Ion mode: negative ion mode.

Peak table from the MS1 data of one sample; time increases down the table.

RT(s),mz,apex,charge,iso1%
961,495.340,1.3e1,-,-
961,597.391,5.1e0,-,-
962,113.924,4.1e1,-,-
962,234.817,3.9e1,-,-
962,299.776,1.5e1,-,-
963,655.498,5.6e1,-,-
963,657.514,1.3e1,-,-
963,308.752,2.4e1,-,-
963,457.313,1.0e1,-,-
964,406.274,2.3e1,-,-
964,325.186,4.9e1,-,-
964,236.819,2.4e1,-,-
964,114.931,2.0e1,-,-
964,926.229,1.9e1,-,-
965,293.178,4.3e1,-,-
965,216.852,3.1e1,-,-
965,184.860,2.8e1,-,-
965,199.800,1.8e1,-,-
965,187.852,9.1e0,-,-
965,198.861,2.0e1,-,-
965,714.195,1.6e1,-,-
966,144.925,3.0e1,-,-
966,374.709,1.0e1,-,-
966,218.826,3.2e1,-,-
967,485.297,3.1e1,-,-
967,164.833,1.1e1,-,-
967,769.473,7.1e0,-,-
968,925.220,3.6e1,-,-
968,421.217,1.6e1,-,-
968,236.815,1.8e1,-,-
969,162.838,3.1e1,-,-
969,573.423,2.0e1,-,-
969,208.826,1.3e1,-,-
969,178.839,1.0e1,-,-
969,153.871,9.1e0,-,-
969,369.173,7.1e0,-,-
970,293.182,3.6e1,-,-
970,135.896,1.9e1,-,-
970,132.867,1.5e1,-,-
970,169.877,7.8e0,-,-
970,234.820,4.6e1,-,-
970,222.839,1.5e1,-,-
971,263.164,3.2e1,-,-
972,485.279,3.2e1,-,-
972,599.419,1.1e1,-,-
972,123.902,7.2e0,-,-
972,433.329,2.2e1,-,-
972,903.667,1.4e1,-,-
973,406.271,2.9e1,-,-
973,808.362,1.2e1,-,-
973,698.450,7.1e0,-,-
973,293.175,4.3e1,-,-
973,789.190,1.0e1,-,-
974,705.485,1.6e1,-,-
974,294.183,7.4e0,-,-
974,184.863,3.1e1,-,-
975,197.810,3.6e1,-,-
975,144.921,3.2e1,-,-
975,574.445,2.8e1,-,-
975,234.818,4.5e1,-,-
975,691.533,1.9e1,-,-
975,308.749,1.4e1,-,-
975,164.838,1.4e1,-,-
975,790.208,1.0e1,-,-
975,513.365,9.6e0,-,-
975,210.822,7.1e0,-,-
976,926.218,2.0e1,-,-
976,218.819,2.8e1,-,-
977,160.843,3.2e1,-,-
977,494.119,5.1e0,-,-
977,197.807,3.8e1,-,-
977,713.189,2.8e1,-,-
977,114.936,2.0e1,-,-
977,132.873,9.6e0,-,-
978,325.183,5.0e1,-,-
978,467.314,3.8e1,-,-
978,220.825,1.8e1,-,-
978,669.498,1.0e1,-,-
978,645.531,1.0e1,-,-
978,1002.244,8.1e0,-,-
978,233.152,1.4e1,-,-
978,927.232,1.1e1,-,-
978,407.268,1.1e1,-,-
979,114.932,1.9e1,-,-
979,202.857,1.1e1,-,-
979,145.926,1.1e1,-,-
979,481.330,3.1e1,-,-
979,731.377,1.1e1,-,-
980,465.330,2.9e1,-,-
980,485.283,2.7e1,-,-
980,118.900,1.6e1,-,-
980,195.809,4.1e1,-,-
980,902.672,1.6e1,-,-
980,168.987,5.1e0,-,-
981,197.809,4.6e1,-,-
981,234.817,4.5e1,-,-
981,102.933,1.3e1,-,-
981,218.824,2.7e1,-,-
981,395.253,2.3e1,-,-
981,686.485,1.9e1,-,-
981,681.520,1.7e1,-,-
981,575.434,1.5e1,-,-
981,641.397,1.5e1,-,-
981,313.282,6.1e0,-,-
982,901.654,2.0e1,-,-
982,597.392,1.4e1,-,-
983,451.329,3.3e1,-,-
983,125.930,2.3e1,-,-
983,466.352,1.0e1,-,-
983,274.798,7.1e0,-,-
983,137.890,5.1e0,-,-
983,574.433,4.0e1,-,-
983,184.864,2.1e1,-,-
983,682.522,1.5e1,-,-
984,234.820,4.1e1,-,-
984,901.683,3.1e1,-,-
984,714.178,1.7e1,-,-
984,199.807,2.0e1,-,-
984,182.986,1.3e1,-,-
985,653.477,6.2e0,-,-
985,383.712,6.1e0,-,-
985,887.690,1.7e1,-,-
985,341.726,4.1e0,-,-
986,201.853,3.4e1,-,-
986,102.936,1.5e1,-,-
986,698.495,1.1e1,-,-
986,113.926,4.7e1,-,-
986,234.818,3.9e1,-,-
986,700.542,5.1e0,-,-
987,902.680,2.3e1,-,-
987,1175.748,9.1e0,-,-
987,1003.242,6.1e0,-,-
988,407.260,1.9e1,-,-
988,466.334,8.8e0,-,-
988,197.810,4.6e1,-,-
988,681.515,3.0e1,-,-
988,645.527,1.5e1,-,-
989,699.461,1.4e1,-,-
989,293.180,5.4e1,1,15
989,406.274,3.6e1,-,-
989,311.159,6.1e0,-,-
990,925.224,3.4e1,-,-
990,425.361,1.6e1,-,-
990,132.990,7.1e0,-,-
990,120.900,6.1e0,-,-
990,325.188,4.2e1,-,-
990,160.842,3.6e1,-,-
990,451.315,3.0e1,-,-
990,614.454,2.3e1,-,-
991,195.813,3.5e1,-,-
991,162.841,3.1e1,-,-
991,218.829,3.0e1,-,-
991,565.444,5.1e0,-,-
991,120.996,3.4e1,-,-
991,901.666,3.2e1,-,-
991,184.865,2.6e1,-,-
992,613.453,5.1e1,-,-
992,406.266,3.1e1,-,-
992,481.332,2.3e1,-,-
992,926.216,2.1e1,-,-
992,697.475,1.8e1,-,-
992,641.459,1.7e1,-,-
992,216.845,1.4e1,-,-
992,947.227,6.7e0,-,-
993,684.489,4.2e1,-,-
993,465.335,3.3e1,-,-
993,1001.261,1.8e1,-,-
993,691.539,1.7e1,-,-
993,118.926,1.1e1,-,-
993,645.539,6.1e0,-,-
993,144.922,3.6e1,-,-
993,509.346,2.3e1,-,-
993,102.938,1.5e1,-,-
993,457.314,9.1e0,-,-
993,917.681,7.7e0,-,-
994,114.934,1.7e1,-,-
994,780.426,1.3e1,-,-
994,591.338,8.1e0,-,-
995,197.807,4.2e1,-,-
995,485.281,3.1e1,-,-
995,218.824,2.8e1,-,-
995,162.837,1.8e1,-,-
995,903.660,1.7e1,-,-
996,710.549,1.0e1,-,-
996,757.385,9.1e0,-,-
996,486.273,9.1e0,-,-
996,160.918,5.1e0,-,-
996,901.675,3.2e1,-,-
996,684.499,3.0e1,-,-
996,237.817,1.0e1,-,-
997,101.932,5.0e1,-,-
997,713.181,3.7e1,-,-
997,925.217,3.2e1,-,-
997,125.929,1.7e1,-,-
997,182.990,1.6e1,-,-
997,637.139,1.4e1,-,-
997,727.496,1.2e1,-,-
997,695.513,1.0e1,-,-
997,118.898,1.0e1,-,-
997,789.170,9.1e0,-,-
